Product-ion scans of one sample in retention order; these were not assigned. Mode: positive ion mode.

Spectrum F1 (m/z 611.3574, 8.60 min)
mass/charge	INTENSITY
608.151	999
607.945	971
608.349	733
598.509	602
598.678	503
144.079	414
598.846	400
608.545	397
166.092	389
133.086	369
599.145	330
611.352	314
177.113	276
598.946	260

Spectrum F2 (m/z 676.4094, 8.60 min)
mass/charge	INTENSITY
660.781	999
660.983	992
661.180	722
660.582	548
133.086	407
661.382	383
144.079	349
166.091	343
177.115	312
651.977	296
188.105	281
664.551	280
365.141	242
674.721	212

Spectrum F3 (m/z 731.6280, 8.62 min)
mass/charge	INTENSITY
731.625	999
705.009	398
704.812	295
177.115	283
722.822	239
722.217	237
722.417	232
166.092	217
210.120	198
144.078	197
722.621	192
188.105	182
133.087	176
704.608	156

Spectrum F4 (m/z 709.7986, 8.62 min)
mass/charge	INTENSITY
696.205	999
696.005	995
696.408	785
706.491	662
706.829	534
695.802	531
133.087	377
696.602	376
144.079	375
166.093	346
706.160	322
687.198	305
177.113	290
188.107	277

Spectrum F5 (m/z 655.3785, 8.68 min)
mass/charge	INTENSITY
652.175	999
651.976	983
652.378	783
652.577	380
643.172	319
642.970	317
651.777	316
642.704	280
643.372	272
652.777	202
642.539	186
642.368	166
642.873	158
643.570	148

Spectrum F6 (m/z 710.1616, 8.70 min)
mass/charge	INTENSITY
696.006	999
710.162	795
696.206	773
695.800	659
696.407	557
706.494	502
708.579	413
706.831	359
687.193	330
133.087	307
707.160	281
166.092	254
696.603	248
708.417	234

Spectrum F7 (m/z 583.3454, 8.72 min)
mass/charge	INTENSITY
581.533	999
581.333	806
581.736	699
133.087	577
144.079	552
166.092	459
177.112	359
188.104	320
89.060	288
569.324	215
254.142	194
569.167	184
235.795	146
572.726	134

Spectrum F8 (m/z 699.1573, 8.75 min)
mass/charge	INTENSITY
696.206	999
696.004	967
696.404	624
695.803	421
696.604	342
687.200	297
687.403	261
669.589	202
699.153	199
686.996	179
696.807	166
669.989	141
687.594	116
669.791	104

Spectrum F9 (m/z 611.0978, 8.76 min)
mass/charge	INTENSITY
608.149	999
607.950	986
608.351	629
607.747	494
598.509	413
598.679	393
608.549	358
599.344	260
144.077	243
599.149	232
598.343	228
166.091	215
611.106	207
598.843	198

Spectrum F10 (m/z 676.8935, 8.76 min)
mass/charge	INTENSITY
660.783	999
660.984	835
660.581	501
661.183	460
676.892	333
661.385	299
144.079	295
664.550	274
664.886	271
652.180	242
664.716	230
675.060	216
674.723	216
651.976	205

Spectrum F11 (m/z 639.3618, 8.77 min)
mass/charge	INTENSITY
625.559	999
625.358	609
628.026	572
625.962	555
627.859	553
628.193	545
625.762	536
133.087	466
144.079	457
613.358	376
166.093	361
89.060	340
177.115	322
626.162	300

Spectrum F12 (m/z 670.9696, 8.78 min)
mass/charge	INTENSITY
669.388	999
670.968	557
660.781	263
657.383	226
660.984	212
166.092	165
661.182	137
657.209	133
657.549	133
643.170	114
643.372	113
657.044	109
188.105	108
660.584	103

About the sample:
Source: Homo sapiens
Instrument: impact
Preparation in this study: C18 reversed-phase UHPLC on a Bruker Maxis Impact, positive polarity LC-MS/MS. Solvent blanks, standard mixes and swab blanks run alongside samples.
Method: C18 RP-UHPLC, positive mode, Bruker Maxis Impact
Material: Urine
Study: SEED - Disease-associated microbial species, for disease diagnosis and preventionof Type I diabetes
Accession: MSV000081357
